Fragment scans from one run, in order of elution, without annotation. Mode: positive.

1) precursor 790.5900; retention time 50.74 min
184.115 82
603.811 9
604.729 10
605.728 100
606.428 6
731.715 9
732.762 7
772.033 8
772.858 26
773.828 6

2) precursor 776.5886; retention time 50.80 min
184.109 100
184.917 7
390.453 17
496.600 5
591.786 20
592.630 5
593.737 11
635.819 9
716.703 19
717.709 51
718.744 33
757.808 12
758.796 38
759.722 6

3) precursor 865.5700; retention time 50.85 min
262.195 13
291.151 9
333.051 9
540.774 9
545.648 8
599.674 21
601.593 9
603.724 21
604.740 15
605.759 25
613.653 10
640.757 12
725.984 12
726.960 25
734.746 11
752.857 53
753.861 61
763.771 10
778.356 10
805.971 14
807.084 15
807.756 27
815.761 11
829.860 8
832.105 12
833.920 61
847.221 14
847.896 100

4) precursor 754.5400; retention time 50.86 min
184.132 100
184.989 7
570.664 8
571.639 6
693.657 4
694.664 49
695.662 40
708.545 8

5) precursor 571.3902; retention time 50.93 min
424.742 4
454.484 9
513.791 9
514.595 6
515.569 100
525.702 5
535.657 4
552.769 54
553.698 69
554.682 9
563.419 4

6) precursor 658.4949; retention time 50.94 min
294.280 19
459.430 11
495.688 5
545.682 5
546.684 22
570.576 4
571.586 15
584.876 5
598.782 5
599.773 5
600.694 18
601.683 11
602.592 13
613.603 7
614.672 5
622.823 10
626.729 100
627.756 60
639.788 31
640.783 85
641.796 16

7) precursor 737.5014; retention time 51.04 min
106.930 4
113.872 4
159.900 5
161.001 5
184.073 100
185.077 13
195.924 5
230.013 4
327.167 5
366.085 5
549.312 19
605.375 14
639.437 6
668.472 5

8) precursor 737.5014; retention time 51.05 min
184.075 21
551.731 11
552.688 93
639.696 18
647.679 7
677.924 8
679.697 100
680.623 5
681.685 5
718.920 7
719.859 13
720.908 8

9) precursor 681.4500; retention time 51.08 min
264.268 6
494.253 9
495.256 14
497.272 7
549.311 7
550.315 36
551.318 76
553.336 7
606.378 21
607.381 100
663.443 50

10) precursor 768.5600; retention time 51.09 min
184.094 100
332.373 6
361.397 13
378.430 8
379.386 20
387.441 4
390.465 7
391.445 4
405.415 71
523.698 4
528.589 16
554.672 4
574.654 5
626.818 21
627.764 66
647.580 5
679.654 5
680.705 7
681.636 30
709.612 29
710.572 6
722.971 4
723.740 7
750.733 93
751.704 15

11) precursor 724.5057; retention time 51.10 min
493.250 11
495.265 8
549.312 68
551.327 8
605.375 100
661.437 54

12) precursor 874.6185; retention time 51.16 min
195.067 41
196.180 86
581.938 6
604.775 6
605.824 6
608.591 4
614.769 4
679.668 15
680.665 21
684.790 5
688.880 7
689.877 100
756.944 10
757.789 48
794.477 6
830.410 4
838.981 5
839.996 6
840.889 6
842.987 4
854.725 5
856.047 6
856.952 19

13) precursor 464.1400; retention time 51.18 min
106.927 5
109.102 6
149.045 24
151.041 10
179.141 5
341.001 8
342.013 10
343.016 42
359.030 16
360.030 16
361.025 100
373.271 5
389.840 5
431.087 24

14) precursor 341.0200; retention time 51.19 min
91.058 1
324.987 21
326.964 1
341.018 100

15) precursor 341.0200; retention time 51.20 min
268.290 5
281.303 4
325.057 100
326.324 5

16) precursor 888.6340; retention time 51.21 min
210.219 100
211.213 30
287.270 6
474.981 5
575.768 6
603.788 50
604.654 5
605.907 6
627.839 4
628.940 9
629.768 19
680.707 9
704.851 4
757.842 9
758.852 19
776.923 7
813.833 7
815.020 4
832.009 12
844.748 7
857.956 8
871.811 28
872.745 4

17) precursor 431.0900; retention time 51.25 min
149.045 28
151.041 10
167.055 10
201.127 10
202.130 10
341.017 7
342.018 6
343.015 38
359.028 18
360.029 14
361.026 100
431.086 7

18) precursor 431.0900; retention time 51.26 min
341.183 17
342.179 17
343.186 100
361.046 4

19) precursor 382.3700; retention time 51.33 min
81.095 5
111.110 28
123.118 16
153.068 8
181.208 7
306.271 16
325.145 100
326.370 5
341.276 5

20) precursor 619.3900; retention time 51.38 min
451.203 4
507.266 100
563.328 68
619.391 17

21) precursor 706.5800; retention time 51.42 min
184.073 100
185.077 28
186.078 23

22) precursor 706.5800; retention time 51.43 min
184.149 100
185.119 37
186.103 20
687.812 14
688.811 9

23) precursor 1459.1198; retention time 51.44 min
703.742 49
756.747 75
770.760 8
939.826 100

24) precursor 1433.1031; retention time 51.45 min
703.838 57
730.799 78
744.800 7
913.849 100
914.531 4

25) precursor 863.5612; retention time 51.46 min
521.601 8
538.169 6
540.048 9
576.033 5
578.144 6
579.673 15
583.865 7
603.845 46
647.883 5
678.667 24
701.893 6
718.976 5
730.846 13
731.850 18
732.841 100
735.901 7
746.072 5
746.899 8
751.936 10
773.726 5
801.051 6
803.770 24
804.882 8
805.747 9
832.018 6
845.177 12
845.873 73
846.657 6

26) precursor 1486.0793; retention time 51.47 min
703.824 11
704.865 7
730.720 93
744.681 12
756.748 100
770.867 15
780.719 5
781.760 7
782.788 18
783.745 5
913.867 5
939.898 5
964.872 7
965.846 21
966.858 9
1427.326 7

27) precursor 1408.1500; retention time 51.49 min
703.816 86
704.814 100
705.806 27
718.806 5
886.273 5
886.955 49
887.922 83
888.927 23

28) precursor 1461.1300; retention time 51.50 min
703.776 39
704.789 49
705.809 9
730.733 11
756.750 60
757.770 73
758.764 18
770.760 6
771.793 8
939.851 64
940.873 100
941.840 28

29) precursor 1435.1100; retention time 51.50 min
703.838 43
704.822 53
705.848 12
730.790 56
731.806 69
732.869 18
744.830 7
745.832 7
913.844 66
914.914 100
915.879 28

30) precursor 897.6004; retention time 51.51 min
184.180 15
194.238 11
533.731 16
603.783 26
604.827 14
615.692 18
637.733 13
685.825 25
689.975 16
703.789 55
705.118 13
709.466 15
713.040 22
756.884 100
766.920 12
771.995 12
780.843 63
786.035 24
805.899 14
806.930 11
821.628 10
838.018 11
840.053 15
862.356 17
864.005 18
879.031 12
879.956 91
880.871 14

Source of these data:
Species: Homo sapiens
Acquired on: LTQ Orbitrap Velos
Method: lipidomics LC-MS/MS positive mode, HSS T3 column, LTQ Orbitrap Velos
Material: primary human airway epithelial cells
Treatment: icMERS-CoV infection
Time: 48 h
Dataset: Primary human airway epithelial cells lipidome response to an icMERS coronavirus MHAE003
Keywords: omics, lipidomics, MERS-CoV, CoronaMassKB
